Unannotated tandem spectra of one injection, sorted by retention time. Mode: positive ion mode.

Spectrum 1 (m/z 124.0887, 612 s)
82.069 2
83.063 1
107.061 1
109.056 1
124.087 100

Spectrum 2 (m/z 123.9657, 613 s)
83.063 77
84.057 67
123.964 100

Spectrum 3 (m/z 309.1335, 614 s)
90.983 100
163.000 100
172.953 58
172.979 75
173.015 92
226.948 61
240.035 58
245.054 78
258.968 89
307.111 50

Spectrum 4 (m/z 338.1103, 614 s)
132.986 47
135.001 34
158.963 15
200.959 15
203.988 14
230.038 15
272.973 28
278.144 14
292.114 16
297.981 13
336.119 15
338.108 100

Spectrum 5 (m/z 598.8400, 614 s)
90.980 30
135.004 10
158.961 56
159.961 5
164.921 6
190.977 5
200.949 5
213.974 6
226.950 100
237.040 5
294.933 5
336.973 9
362.927 26
430.892 7
430.921 13
462.862 6
464.993 5
596.602 9

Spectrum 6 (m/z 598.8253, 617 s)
90.977 26
137.063 6
158.964 35
162.998 4
195.977 6
200.952 10
212.967 5
226.949 100
227.953 6
294.938 27
362.923 31
384.883 4
391.037 4
392.964 5
430.907 6
531.500 5
533.082 4
596.894 4

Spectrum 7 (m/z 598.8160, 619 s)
90.978 19
158.963 21
226.949 100
294.923 10
320.235 4
326.946 6
362.924 23
368.947 5
418.808 4
430.913 15
529.072 4

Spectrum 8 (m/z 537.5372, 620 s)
106.966 10
135.164 7
200.950 34
226.951 14
281.294 17
282.278 91
283.277 17
286.008 7
299.305 16
300.290 10
310.315 10
311.311 7
336.923 15
404.968 11
468.922 7
494.976 13
497.021 9
537.531 100

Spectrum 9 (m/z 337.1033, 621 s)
80.946 4
97.099 6
123.118 5
132.988 11
134.018 5
134.997 5
180.215 4
201.051 4
204.983 4
249.110 6
268.078 5
269.002 7
269.077 6
294.143 4
319.150 5
335.111 3
335.179 4
337.100 100

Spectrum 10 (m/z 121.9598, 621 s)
121.966 100
122.066 4
122.095 26

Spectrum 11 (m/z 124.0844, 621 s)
83.061 1
96.056 2
107.059 1
110.944 2
124.087 100

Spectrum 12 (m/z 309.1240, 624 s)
90.975 5
140.974 6
151.151 3
158.966 3
175.034 4
193.104 11
201.023 4
239.920 4
240.961 9
240.993 6
307.148 8
309.127 100

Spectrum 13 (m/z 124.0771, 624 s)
83.061 100
84.048 55

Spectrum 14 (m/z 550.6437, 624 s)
107.966 31
122.933 37
140.968 35
158.961 54
174.012 37
175.030 42
211.039 37
216.911 35
246.999 32
298.344 100
345.207 62
362.916 34
400.063 49
415.026 41
480.981 32
482.017 37
519.164 38
534.534 46

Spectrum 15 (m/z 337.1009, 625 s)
90.978 10
132.973 6
150.064 5
200.955 5
203.027 5
203.049 7
221.116 5
223.066 4
233.116 6
253.065 5
277.141 8
335.169 3
335.216 3
337.101 100

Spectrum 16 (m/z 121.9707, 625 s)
80.941 5
121.967 100

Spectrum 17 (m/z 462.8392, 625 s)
90.979 48
120.986 6
158.963 89
226.949 100
227.949 5
256.961 10
326.866 10
378.828 5

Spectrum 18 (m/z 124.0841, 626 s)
83.063 3
107.044 1
124.087 100

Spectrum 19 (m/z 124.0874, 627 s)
83.062 2
124.087 100

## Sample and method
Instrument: impact
Study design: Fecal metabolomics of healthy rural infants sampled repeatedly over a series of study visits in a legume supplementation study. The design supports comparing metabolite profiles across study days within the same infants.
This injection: run type: blank; method: C18 reverse phase, ESI positive, Maxis Impact HD
Title: Malawi Legume Study
